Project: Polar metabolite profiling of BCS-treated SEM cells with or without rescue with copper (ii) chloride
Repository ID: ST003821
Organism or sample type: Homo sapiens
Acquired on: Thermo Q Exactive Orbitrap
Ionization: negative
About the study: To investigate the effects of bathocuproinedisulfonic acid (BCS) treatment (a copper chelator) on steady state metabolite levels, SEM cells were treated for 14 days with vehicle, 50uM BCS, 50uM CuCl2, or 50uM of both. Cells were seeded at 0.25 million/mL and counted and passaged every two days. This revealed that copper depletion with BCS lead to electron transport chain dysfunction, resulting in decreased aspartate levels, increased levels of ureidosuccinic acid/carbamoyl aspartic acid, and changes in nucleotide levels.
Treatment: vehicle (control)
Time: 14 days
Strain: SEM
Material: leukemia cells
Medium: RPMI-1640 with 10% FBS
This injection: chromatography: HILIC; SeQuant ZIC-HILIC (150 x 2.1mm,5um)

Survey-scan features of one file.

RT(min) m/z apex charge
10.75 307.048 4.7e5 1
10.75 308.992 3.9e5 -
10.75 333.028 2.6e5 1
10.75 299.015 1.5e5 -
10.75 277.037 1.3e5 -
10.75 304.036 1.2e5 -
10.75 173.082 1.1e5 -
10.75 387.037 1.0e5 -
10.77 386.970 1.3e5 -
10.77 314.965 7.9e5 1
10.77 170.994 5.4e5 -
10.77 133.010 4.4e5 -
10.77 132.973 3.3e5 -
10.77 235.992 2.3e5 -
10.77 198.004 1.3e5 -
10.77 392.943 1.2e5 -
10.77 221.046 1.2e5 -
10.77 133.023 1.2e5 -
10.80 313.969 1.9e5 -
10.80 345.058 1.5e5 -
10.80 154.996 1.2e5 -
10.80 159.066 1.1e5 -
10.82 78.959 1.6e5 -
10.82 273.073 1.4e5 -
10.82 199.098 1.1e5 -
10.85 259.046 1.1e6 1
10.85 241.036 1.3e5 -
10.85 174.947 1.0e5 -
10.87 245.030 8.8e5 1
10.88 185.009 5.0e5 -
10.88 233.030 2.8e5 -
10.88 258.921 1.6e5 -
10.88 139.040 1.5e5 -
10.88 274.057 1.1e5 -
10.90 319.031 1.1e5 -
10.90 436.976 1.2e6 1
10.90 168.991 1.2e6 -
10.90 193.992 4.1e5 -
10.90 211.025 3.1e5 -
10.90 228.051 2.9e5 -
10.90 409.099 2.7e5 1
10.90 201.041 2.4e5 -
10.90 123.045 1.9e5 -
10.90 197.009 1.3e5 -
10.90 171.030 1.2e5 -
10.90 232.925 1.2e5 -
10.92 305.052 4.1e5 -
10.92 393.067 1.1e5 -
10.92 353.052 1.0e5 -
10.92 564.965 1.0e5 -
10.93 217.035 1.6e6 -
10.93 88.988 4.8e5 -
10.93 119.035 3.8e5 -
10.93 259.057 1.7e5 -
10.93 387.058 1.6e5 1
10.93 480.982 1.5e5 -
10.93 407.008 1.1e5 -
10.95 161.009 1.1e6 -
10.95 149.009 1.1e6 -
10.95 349.022 5.7e5 1
10.95 407.028 4.0e5 1
10.95 425.039 2.0e5 -
10.95 362.993 1.9e5 -
10.95 348.026 1.6e5 -
10.95 461.037 1.3e5 -
10.95 142.999 1.3e5 -
10.95 237.025 1.3e5 -
10.95 406.032 1.1e5 -
10.97 392.016 7.2e5 -
10.97 377.016 4.9e5 1
10.97 401.017 4.1e5 1
10.98 289.033 3.7e5 1
10.98 163.113 2.3e5 -
10.98 463.054 1.8e5 -
10.98 218.039 1.4e5 -
10.98 95.014 1.3e5 -
10.98 201.004 1.3e5 -
10.98 445.005 1.3e5 -
10.98 326.975 1.1e5 -
10.98 169.016 1.1e5 -
10.98 376.021 1.1e5 -
11.00 311.062 2.7e5 -
11.00 365.018 2.6e5 1
11.00 423.082 2.6e5 -
11.00 437.019 1.6e6 1
11.00 228.997 7.1e5 -
11.00 459.001 5.5e5 1
11.00 157.012 4.5e5 -
11.00 185.112 3.0e5 -
11.00 193.035 2.7e5 -
11.00 602.988 2.5e5 1
11.00 239.004 2.4e5 -
11.00 72.993 1.3e5 -
11.00 474.974 1.2e5 -
11.00 497.056 1.2e5 -
11.03 415.037 9.6e5 1
11.03 379.033 7.5e5 1
11.03 310.989 5.1e5 -
11.03 306.940 2.3e5 1
11.03 452.993 2.2e5 1
11.03 378.037 1.8e5 -
11.03 309.993 1.5e5 -
11.03 535.036 1.4e5 -
11.05 350.042 1.8e5 -
11.05 423.253 1.2e5 -
11.05 307.048 3.4e5 1
11.05 279.053 3.1e5 -
11.05 795.057 2.1e5 -
11.05 170.958 1.7e5 -
11.05 216.951 1.1e5 -
11.05 395.016 1.1e5 -
11.05 481.047 1.1e5 -
11.08 456.993 6.6e5 1
11.08 135.025 4.8e5 -
11.08 135.071 3.4e5 -
11.08 272.041 2.3e5 -
11.08 74.991 2.0e5 -
11.08 278.056 1.2e5 -
11.08 105.758 1.1e5 -
11.10 380.053 1.7e5 -
11.10 273.025 8.0e5 -
11.10 735.983 7.0e5 1
11.10 351.038 6.9e5 1
11.10 381.049 5.9e5 -
11.10 199.025 4.1e5 -
11.10 295.067 1.9e5 -
11.10 757.968 1.8e5 -
11.10 587.031 1.5e5 1
11.10 439.053 1.2e5 -
11.10 141.019 1.0e5 -
11.13 282.020 6.0e5 2
11.13 289.115 3.4e5 -
11.13 546.970 1.7e5 -
11.13 367.487 1.7e5 2
11.13 278.952 1.3e5 -
11.13 189.052 1.1e5 -
11.15 547.967 1.2e5 1
11.15 583.966 1.0e5 -
11.15 426.022 1.9e6 1
11.15 263.944 8.0e5 -
11.15 264.474 7.5e5 -
11.15 392.904 4.0e5 1
11.15 425.039 2.4e5 -
11.15 135.073 2.0e5 -
11.15 285.025 1.8e5 -
11.15 625.939 1.7e5 -
11.15 264.976 1.1e5 -
11.17 545.968 6.8e5 -
11.17 546.502 2.1e5 1
11.17 543.937 1.4e5 -
11.18 516.973 8.8e5 2
11.18 134.047 6.5e5 -
11.18 78.959 3.9e5 -
11.18 156.030 2.8e5 -
11.18 251.041 2.8e5 -
11.18 223.046 2.7e5 -
11.18 528.459 2.7e5 1
11.18 558.912 2.7e5 -
11.18 587.980 2.3e5 1
11.18 195.030 2.0e5 -
11.18 200.986 1.9e5 -
11.18 158.925 1.9e5 -
11.18 321.027 1.9e5 -
11.18 188.982 1.6e5 -
11.18 357.047 1.4e5 -
11.18 201.982 1.3e5 -
11.18 127.040 1.0e5 -
11.20 279.015 1.3e6 -
11.20 402.995 7.5e5 1
11.20 395.027 4.7e5 -
11.20 561.910 1.6e5 -
11.20 90.971 1.3e5 -
11.20 781.462 1.2e5 -
11.20 371.539 1.1e5 -
11.23 241.012 9.1e5 -
11.23 549.939 3.2e5 1
11.23 363.069 2.9e5 -
11.23 744.087 1.6e5 -
11.23 241.035 1.5e5 -
11.23 295.046 1.4e5 -
11.23 265.057 1.2e5 -
11.25 179.020 1.6e6 1
11.25 319.044 2.9e5 -
11.25 163.040 1.8e5 -
11.25 280.018 1.7e5 -
11.25 255.015 1.4e5 -
11.25 394.031 1.2e5 -
11.27 282.994 1.1e5 -
11.28 362.051 1.1e5 -
11.30 267.036 5.2e5 1
11.30 175.036 1.4e6 1
11.30 261.966 1.4e6 -
11.30 132.030 1.3e6 -
11.30 247.046 1.3e6 1
11.30 249.025 5.5e5 1
11.30 309.047 3.7e5 -
11.30 509.059 2.8e5 -
11.30 333.047 2.6e5 -
11.30 287.041 2.1e5 -
11.30 363.057 1.2e5 -
11.30 189.041 1.0e5 -
11.33 293.052 1.2e6 1
11.33 388.966 3.6e5 -
11.33 281.052 2.8e5 -
11.33 135.025 1.7e5 -
11.33 347.062 1.5e5 -
11.33 159.030 1.2e5 -
11.33 141.019 1.1e5 -
11.33 259.023 1.0e5 -
11.35 249.062 4.8e5 -
11.35 367.031 2.0e5 -
11.35 316.981 1.3e5 -
11.37 323.062 1.5e5 -
11.38 391.089 1.5e5 -
11.38 237.004 1.4e5 -
11.38 204.999 1.2e5 -
11.38 243.015 1.1e5 -
11.38 365.073 1.1e5 -
11.38 329.052 1.1e5 -
11.38 116.929 1.0e5 -
11.40 375.057 1.3e5 -
11.40 341.073 1.2e6 1
11.40 275.041 1.0e6 1
11.40 257.030 5.3e5 -
11.40 321.047 3.1e5 -
11.40 185.046 1.9e5 -
11.40 377.073 1.8e5 1
11.40 299.041 1.4e5 -
11.40 271.010 1.2e5 -
11.42 315.036 2.5e5 1
11.43 221.030 7.4e5 -
11.48 335.007 1.3e6 1
11.48 246.990 7.1e5 1
11.48 334.010 3.1e5 -
11.48 222.972 2.0e5 -
11.48 245.994 1.7e5 -
11.48 263.022 1.7e5 -
11.48 140.981 1.3e5 -
11.50 201.004 1.7e6 1
11.50 303.084 1.5e6 1
11.50 285.073 4.8e5 1
11.50 277.001 3.8e5 -
11.50 365.017 2.8e5 1
11.50 293.032 2.3e5 -
11.50 291.017 1.5e5 -
11.50 307.011 1.2e5 -
11.50 378.927 1.2e5 -
11.53 178.983 4.0e5 -
11.53 72.993 3.4e5 -
11.53 184.986 2.7e5 -
11.53 139.040 1.4e5 -
11.53 396.970 1.4e5 -
11.53 299.954 1.3e5 -
11.55 300.950 5.8e5 -
11.55 173.009 4.2e5 -
11.55 183.030 1.6e5 -
11.57 291.036 1.1e6 1
11.57 407.084 2.4e5 1
11.58 438.014 2.5e5 1
11.58 402.011 2.4e5 -
11.58 201.041 2.3e5 -
11.58 343.031 2.2e5 1
11.58 145.014 1.5e5 -
11.58 265.057 1.4e5 -
11.58 145.123 1.0e5 -
11.60 335.043 6.1e5 1
11.60 303.036 2.3e5 1
11.60 334.047 1.4e5 -
11.61 258.921 2.0e5 -
11.61 235.046 1.2e5 -
11.63 115.076 1.1e6 -
11.63 405.068 1.2e5 1
11.63 127.076 1.1e5 -
11.63 197.977 1.0e5 -
11.65 317.052 2.6e5 -
11.66 305.051 8.6e5 1
11.66 403.052 2.5e5 1
11.66 168.981 2.2e5 -
11.66 170.994 2.0e5 -
11.66 345.047 2.0e5 -
11.66 351.057 1.5e5 1
11.66 194.906 1.5e5 -
11.66 154.015 1.5e5 -
11.66 220.025 1.1e5 -
11.66 232.925 1.1e5 -
11.66 369.047 1.1e5 -
11.66 259.023 1.0e5 -
11.66 187.098 1.0e5 -
11.66 157.015 1.0e5 -
11.66 459.906 1.0e5 -
11.68 279.036 9.3e5 1
11.68 221.009 4.2e5 -
11.68 313.004 4.1e5 1
11.68 177.019 2.2e5 -
11.68 262.953 2.2e5 -
11.68 187.025 1.2e5 -
11.70 340.931 1.1e5 -
11.71 219.015 6.3e5 -
11.71 390.982 2.8e5 1
11.71 205.035 2.7e5 -
11.71 360.971 1.5e5 -
11.73 267.036 2.3e5 -
11.73 231.015 1.3e5 -
11.75 362.085 1.7e5 -
11.76 158.010 5.3e5 -
11.76 282.994 3.2e5 1
11.76 312.008 1.2e5 -
11.76 136.040 1.0e5 -
11.78 447.078 1.6e5 -
11.78 270.939 1.6e6 -
11.78 209.030 9.6e5 1
11.78 269.943 4.0e5 -
11.78 252.982 3.3e5 -
11.78 304.996 1.8e5 -
11.78 345.058 1.8e5 -
11.78 371.539 1.5e5 -
11.78 262.025 1.3e5 -
11.81 88.991 5.6e5 -
11.81 89.010 3.6e5 -
11.81 617.956 3.2e5 1
11.81 234.903 2.0e5 -
11.81 744.087 1.8e5 1
11.81 114.984 1.8e5 -
11.81 314.946 1.6e5 -
11.81 300.076 1.4e5 -
11.81 166.044 1.3e5 -
11.81 162.918 1.2e5 -
11.81 510.957 1.0e5 1
11.81 201.113 1.0e5 -
11.83 305.063 7.0e5 1
11.83 264.946 1.2e5 -
11.83 209.976 1.6e6 -
11.83 200.965 1.3e6 1
11.83 132.995 8.9e5 -
11.83 204.980 8.8e5 -
11.83 376.895 8.1e5 1
11.83 128.968 7.7e5 1
11.83 299.917 6.2e5 1
11.83 263.022 5.6e5 -
11.83 300.914 4.1e5 1
11.83 154.947 3.9e5 -
11.83 307.011 3.8e5 -
11.83 226.932 3.1e5 -
11.83 324.899 2.9e5 -
11.83 186.965 2.6e5 -
11.83 131.999 2.5e5 -
11.83 200.953 2.5e5 -
11.83 233.011 1.4e5 -
11.83 149.954 1.3e5 -
11.83 277.001 1.3e5 -
11.83 306.015 1.0e5 -
11.85 282.957 4.0e5 1
11.85 281.961 1.1e5 -
11.86 290.947 1.5e6 1
11.86 110.970 7.6e5 -
11.86 402.926 4.0e5 1
11.86 202.942 3.7e5 -
11.86 88.985 3.7e5 -
11.86 221.939 3.7e5 -
11.86 88.966 3.6e5 -
11.86 211.972 3.0e5 -
11.86 138.988 2.9e5 -
11.86 192.962 2.8e5 -
11.86 203.020 2.2e5 -
11.86 203.983 1.8e5 -
11.86 306.926 1.6e5 -
11.86 424.907 1.5e5 -
11.86 216.939 1.5e5 -
11.86 392.924 1.3e5 -
11.86 349.904 1.2e5 -
11.86 120.977 1.2e5 -
11.86 144.111 1.2e5 -
11.86 326.894 1.2e5 -
11.86 236.969 1.2e5 -
11.88 212.977 1.3e5 -
11.88 84.009 1.2e5 -
11.90 673.077 2.5e5 1
11.91 287.953 1.9e6 -
11.91 617.156 8.2e5 1
11.91 289.949 8.1e5 1
11.91 198.954 4.4e5 -
11.91 312.943 4.0e5 -
11.91 588.076 3.4e5 1
11.91 166.975 2.6e5 -
11.91 308.073 2.3e5 2
11.91 611.148 2.2e5 1
11.91 185.009 1.5e5 -
11.91 272.936 1.2e5 -
11.91 197.958 1.2e5 -
11.91 347.921 1.1e5 -
11.91 228.921 1.0e5 -
11.93 366.928 1.1e6 1
11.93 365.931 2.7e5 -
11.93 424.920 1.3e5 -
11.94 239.020 4.1e5 1
11.94 348.917 4.0e5 1
11.94 271.939 1.8e5 -
11.94 639.137 1.1e5 -
11.96 115.004 2.8e5 -
11.99 233.030 8.1e5 -
